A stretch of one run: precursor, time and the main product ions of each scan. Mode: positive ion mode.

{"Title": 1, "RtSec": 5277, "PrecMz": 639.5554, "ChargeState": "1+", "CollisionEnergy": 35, "ms2": [[189.0868, 4], [204.8571, 6], [219.1051, 6], [291.0541, 6], [307.3011, 4], [313.1112, 4], [341.0417, 5], [369.1860, 15], [371.3350, 24], [386.2399, 4], [387.2816, 30], [389.1033, 75], [406.7404, 41], [507.6136, 6], [553.6281, 5], [563.7925, 5], [579.4676, 4], [581.5803, 6], [595.7304, 4], [602.7953, 5], [603.5540, 5], [604.6964, 4], [607.7931, 4], [611.5131, 26], [620.6428, 24], [621.5593, 100], [622.3377, 18], [623.6910, 7]]}

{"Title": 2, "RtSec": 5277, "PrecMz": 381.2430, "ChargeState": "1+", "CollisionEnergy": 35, "ms2": [[363.2766, 100], [372.2229, 3]]}

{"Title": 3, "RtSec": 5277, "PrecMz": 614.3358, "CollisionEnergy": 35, "ms2": [[198.8727, 8], [241.3004, 8], [309.3467, 10], [311.1877, 15], [327.0411, 7], [331.1251, 7], [353.3475, 14], [386.1737, 8], [387.1133, 6], [389.1896, 7], [509.6127, 13], [521.1719, 10], [553.7911, 23], [554.6483, 7], [555.6722, 7], [567.6315, 29], [568.6144, 20], [569.5716, 12], [573.1319, 28], [577.5815, 24], [578.2928, 13], [581.8810, 29], [584.2016, 7], [595.4128, 59], [596.4517, 100], [597.4883, 33], [604.6976, 12], [606.1208, 7]]}

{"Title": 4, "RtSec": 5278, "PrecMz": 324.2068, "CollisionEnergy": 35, "ms2": [[212.1533, 3], [268.1551, 100]]}

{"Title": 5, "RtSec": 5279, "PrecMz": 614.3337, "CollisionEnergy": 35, "ms2": [[221.0230, 17], [271.1783, 17], [288.2880, 19], [360.2341, 20], [381.1326, 18], [392.3445, 16], [407.6680, 43], [425.2332, 19], [459.2892, 15], [463.3014, 17], [491.0309, 17], [499.4317, 28], [521.4293, 20], [539.1581, 23], [540.3521, 21], [544.3821, 15], [555.5332, 23], [565.3121, 17], [567.3608, 63], [569.4948, 25], [572.9946, 49], [577.6561, 54], [581.5797, 46], [582.5992, 57], [595.4979, 67], [596.2802, 100], [597.3124, 55], [604.5290, 27]]}

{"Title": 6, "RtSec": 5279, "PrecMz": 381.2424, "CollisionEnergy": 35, "ms2": [[323.2068, 3], [335.2280, 3], [340.0063, 2], [363.2074, 100], [364.1786, 2]]}

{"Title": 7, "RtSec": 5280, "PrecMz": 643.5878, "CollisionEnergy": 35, "ms2": [[253.2348, 22], [295.3701, 11], [389.4227, 43], [391.3279, 14], [393.8587, 18], [403.1877, 9], [411.1772, 15], [427.4509, 12], [432.8441, 11], [437.3181, 18], [468.9404, 13], [510.0394, 14], [525.6158, 13], [552.4091, 10], [565.1816, 11], [567.7017, 14], [580.8615, 10], [585.4182, 17], [592.5140, 17], [597.1699, 18], [599.4778, 11], [602.1392, 11], [607.9765, 15], [613.8995, 14], [616.1673, 27], [624.7805, 90], [625.5147, 100], [626.5003, 40]]}

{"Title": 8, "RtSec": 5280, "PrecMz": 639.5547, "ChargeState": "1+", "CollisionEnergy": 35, "ms2": [[191.0496, 7], [201.2060, 7], [204.9418, 10], [218.8767, 4], [249.2299, 7], [287.0833, 4], [361.3071, 4], [369.2280, 13], [371.2620, 23], [387.1213, 33], [388.4559, 12], [389.3164, 81], [390.3144, 26], [397.7142, 5], [405.1736, 7], [406.7588, 31], [407.8252, 12], [430.2430, 6], [496.9119, 4], [553.5537, 10], [579.7133, 6], [595.6078, 18], [604.6580, 9], [611.6273, 28], [612.7637, 6], [621.6651, 100], [622.6183, 63], [623.3752, 10]]}

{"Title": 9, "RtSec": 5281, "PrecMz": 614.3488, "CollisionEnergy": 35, "ms2": [[241.1154, 9], [360.3411, 8], [410.8648, 17], [434.4034, 15], [441.0500, 13], [443.4022, 9], [451.5181, 12], [483.5831, 8], [506.6701, 12], [508.0863, 10], [509.5823, 17], [525.1296, 10], [534.8538, 13], [552.9427, 13], [555.5516, 22], [556.8060, 9], [566.4445, 17], [567.5696, 50], [569.4487, 11], [570.1132, 10], [572.1909, 11], [577.1710, 8], [579.4930, 8], [588.2598, 10], [591.0782, 10], [595.4436, 100], [596.5824, 68], [597.3942, 17]]}

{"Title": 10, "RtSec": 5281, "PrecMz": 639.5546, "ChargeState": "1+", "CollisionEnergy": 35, "ms2": [[190.9646, 11], [205.0839, 6], [219.0882, 5], [271.0382, 5], [305.3273, 10], [319.3412, 5], [361.3030, 6], [369.4230, 25], [371.3356, 21], [387.2823, 31], [389.3664, 71], [390.3884, 33], [406.4988, 30], [407.1586, 39], [408.0250, 6], [409.1725, 5], [553.4677, 11], [577.4343, 5], [579.5101, 5], [581.5760, 17], [593.4941, 11], [608.9515, 6], [611.6346, 24], [612.7987, 18], [616.7684, 12], [621.5786, 100], [622.5211, 83], [623.4974, 15]]}

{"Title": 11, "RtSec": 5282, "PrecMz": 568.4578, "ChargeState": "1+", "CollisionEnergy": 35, "ms2": [[311.3685, 13], [368.4100, 100], [549.7552, 2], [550.4518, 3], [551.3147, 4]]}

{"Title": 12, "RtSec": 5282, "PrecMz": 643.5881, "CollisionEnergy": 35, "ms2": [[242.0169, 8], [312.3826, 14], [331.1633, 8], [356.0460, 16], [391.1471, 12], [408.3693, 9], [451.5110, 14], [490.5508, 9], [510.8456, 14], [561.3245, 8], [566.1938, 12], [568.7842, 11], [571.6260, 10], [580.4522, 9], [583.6876, 12], [590.4272, 10], [597.1486, 10], [599.2720, 14], [601.6285, 9], [605.6072, 9], [607.6776, 10], [614.5975, 10], [619.9873, 9], [624.0829, 14], [625.3311, 100], [626.0651, 20], [626.7130, 8], [635.1003, 10]]}

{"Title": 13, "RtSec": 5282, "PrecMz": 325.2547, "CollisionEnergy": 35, "ms2": [[95.0012, 3], [116.8951, 2], [121.1111, 3], [135.0695, 2], [142.9929, 5], [149.1827, 2], [155.0565, 2], [157.0610, 4], [167.1124, 2], [169.1710, 5], [171.0969, 4], [184.9725, 4], [213.1281, 5], [223.2014, 3], [225.1789, 3], [228.9940, 3], [247.2277, 12], [249.3064, 4], [255.2318, 2], [267.0496, 3], [268.1314, 22], [269.1545, 100], [279.1639, 3], [289.3010, 3], [297.0594, 3], [307.2159, 55]]}

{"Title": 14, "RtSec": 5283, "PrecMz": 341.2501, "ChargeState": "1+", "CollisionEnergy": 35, "ms2": [[121.0906, 4], [135.1221, 5], [156.9945, 2], [173.0787, 3], [187.1109, 2], [247.2675, 9], [259.2708, 3], [299.2843, 5], [305.2528, 4], [323.2578, 100]]}

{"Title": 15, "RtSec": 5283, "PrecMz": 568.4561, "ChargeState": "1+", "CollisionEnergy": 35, "ms2": [[368.4091, 100], [550.3265, 2], [551.3560, 4]]}

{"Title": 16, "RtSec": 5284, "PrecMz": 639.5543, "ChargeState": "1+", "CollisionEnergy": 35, "ms2": [[190.9855, 5], [205.0577, 11], [219.1045, 7], [351.4080, 6], [361.2570, 4], [369.3603, 10], [371.4053, 29], [372.3631, 5], [387.1392, 28], [389.2835, 60], [390.3314, 15], [406.4806, 12], [407.1118, 25], [407.9843, 12], [414.2825, 5], [430.2518, 9], [467.4824, 6], [496.9576, 5], [514.7385, 7], [578.5534, 6], [581.2001, 6], [593.9948, 5], [595.0867, 7], [611.6242, 22], [612.6103, 8], [621.6089, 100], [622.4861, 80], [623.3943, 23]]}

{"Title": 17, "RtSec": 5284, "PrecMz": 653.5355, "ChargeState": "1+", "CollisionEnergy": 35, "ms2": [[219.2149, 2], [247.2978, 3], [265.3171, 4], [323.1642, 4], [371.2527, 2], [389.3688, 3], [403.3154, 5], [406.4748, 2], [599.7043, 2], [608.0589, 2], [635.6420, 100], [636.6788, 50], [637.6519, 2]]}

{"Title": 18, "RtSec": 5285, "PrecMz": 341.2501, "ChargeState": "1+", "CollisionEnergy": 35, "ms2": [[121.1122, 6], [135.0643, 5], [149.1798, 2], [173.1179, 3], [187.1439, 2], [247.1962, 8], [259.2680, 2], [299.2287, 4], [305.3482, 3], [323.2980, 100]]}

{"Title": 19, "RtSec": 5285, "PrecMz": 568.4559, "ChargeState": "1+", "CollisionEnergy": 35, "ms2": [[368.3759, 100], [394.4175, 4], [551.1944, 2]]}

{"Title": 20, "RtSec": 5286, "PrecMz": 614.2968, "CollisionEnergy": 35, "ms2": [[227.2301, 16], [251.8914, 14], [267.2907, 8], [287.1216, 11], [343.8416, 8], [367.2567, 16], [377.2558, 12], [394.6620, 10], [409.2416, 10], [415.2584, 10], [449.3523, 14], [492.9260, 12], [509.4797, 16], [548.5587, 13], [551.3975, 11], [553.4703, 12], [567.7170, 54], [568.6202, 25], [570.4440, 19], [571.0978, 16], [571.9584, 9], [577.6133, 17], [581.5478, 18], [582.4713, 14], [586.7736, 11], [595.5482, 88], [596.4219, 100], [597.2698, 60]]}

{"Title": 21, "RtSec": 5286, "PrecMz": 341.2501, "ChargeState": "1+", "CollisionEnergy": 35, "ms2": [[109.1364, 3], [123.1534, 3], [134.9559, 2], [249.2540, 3], [296.2786, 3], [301.1493, 5], [307.2951, 7], [314.3710, 20], [324.3011, 62], [325.3549, 100]]}

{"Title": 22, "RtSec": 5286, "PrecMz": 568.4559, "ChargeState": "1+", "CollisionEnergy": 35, "ms2": [[328.3806, 2], [368.4219, 100], [551.1957, 5]]}

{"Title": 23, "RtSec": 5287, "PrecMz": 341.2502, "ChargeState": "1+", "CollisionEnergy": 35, "ms2": [[108.9731, 2], [121.0192, 5], [135.0271, 5], [149.0273, 2], [173.1220, 2], [187.0189, 2], [259.2330, 3], [299.2174, 5], [305.3307, 4], [323.2640, 100]]}

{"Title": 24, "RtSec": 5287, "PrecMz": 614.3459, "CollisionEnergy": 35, "ms2": [[331.2473, 12], [340.0312, 16], [440.1484, 11], [441.5360, 13], [473.0198, 16], [487.2852, 18], [489.9742, 11], [509.6152, 17], [519.5102, 22], [520.6219, 11], [525.4175, 29], [529.1388, 11], [544.9825, 18], [550.8910, 21], [554.5582, 27], [567.9137, 100], [569.9625, 29], [571.5779, 18], [573.1855, 20], [579.6030, 16], [581.8477, 37], [582.8433, 32], [594.1697, 12], [595.6111, 98], [596.3801, 72], [597.2038, 52], [599.4172, 13], [605.5289, 22]]}

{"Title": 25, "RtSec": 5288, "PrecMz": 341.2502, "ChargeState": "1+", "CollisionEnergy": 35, "ms2": [[109.0616, 2], [121.0139, 2], [123.0981, 3], [185.1003, 2], [249.2918, 4], [301.2747, 4], [307.2375, 6], [323.7609, 8], [325.3128, 100]]}

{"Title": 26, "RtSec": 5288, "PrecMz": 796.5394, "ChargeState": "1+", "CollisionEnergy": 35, "ms2": [[259.3237, 6], [277.2384, 18], [305.3153, 3], [309.1121, 3], [321.1655, 7], [353.0477, 3], [365.3940, 4], [397.1893, 3], [448.3763, 3], [470.9622, 4], [471.5638, 6], [497.1097, 6], [533.1313, 3], [541.2485, 4], [573.4353, 3], [603.1227, 3], [614.7296, 5], [640.8544, 3], [646.6589, 3], [667.2877, 7], [691.2921, 4], [700.2401, 3], [735.3933, 6], [743.8552, 3], [750.3599, 12], [755.3272, 6], [778.7981, 42], [779.4173, 100]]}

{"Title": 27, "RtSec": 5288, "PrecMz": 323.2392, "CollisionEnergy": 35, "ms2": [[104.9476, 15], [107.0121, 7], [109.0619, 8], [120.9708, 13], [125.0673, 10], [135.0466, 10], [141.1132, 11], [145.0913, 7], [149.1765, 15], [157.1005, 7], [163.0830, 17], [165.0809, 10], [169.1255, 17], [170.9817, 11], [180.9893, 7], [183.0660, 48], [197.1213, 19], [210.9919, 8], [241.0806, 10], [245.1870, 27], [247.1918, 26], [253.2158, 7], [263.0792, 8], [265.2953, 12], [277.2401, 13], [282.1635, 7], [295.2985, 11], [305.1826, 100]]}

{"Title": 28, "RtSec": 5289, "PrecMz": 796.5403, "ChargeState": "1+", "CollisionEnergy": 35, "ms2": [[255.2332, 4], [277.2452, 9], [308.9706, 5], [353.0345, 7], [365.3360, 3], [471.5112, 3], [597.9439, 2], [622.5527, 2], [625.4868, 3], [667.2772, 8], [691.4793, 4], [708.5643, 3], [735.3091, 4], [738.3051, 4], [750.5066, 4], [777.7224, 11], [779.3363, 100]]}

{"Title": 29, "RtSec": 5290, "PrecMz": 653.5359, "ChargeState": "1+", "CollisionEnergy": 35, "ms2": [[383.3837, 2], [387.2662, 3], [403.3257, 5], [455.0457, 3], [599.7723, 3], [617.5936, 5], [634.6943, 12], [635.6066, 100], [636.5466, 2]]}

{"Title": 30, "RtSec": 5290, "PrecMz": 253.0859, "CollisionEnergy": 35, "ms2": [[80.9164, 3], [108.9432, 3], [122.9942, 5], [129.0112, 16], [151.0295, 100], [151.9255, 6], [153.1822, 4], [167.1499, 4], [169.0482, 9], [171.1181, 4], [175.0703, 6], [177.0292, 4], [181.1338, 5], [183.0960, 3], [185.1294, 6], [195.2131, 6], [197.1306, 11], [207.1337, 6], [211.0164, 14], [211.8186, 6], [217.2044, 10], [225.1690, 29], [232.1014, 4], [235.1749, 56], [236.0747, 5], [237.1610, 4], [238.1830, 16], [239.2196, 4]]}

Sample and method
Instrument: LTQ-FT (Thermo Fisher Scientific)
Run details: blank or medium control
Project: LC-MS analysis of parsley
Accession: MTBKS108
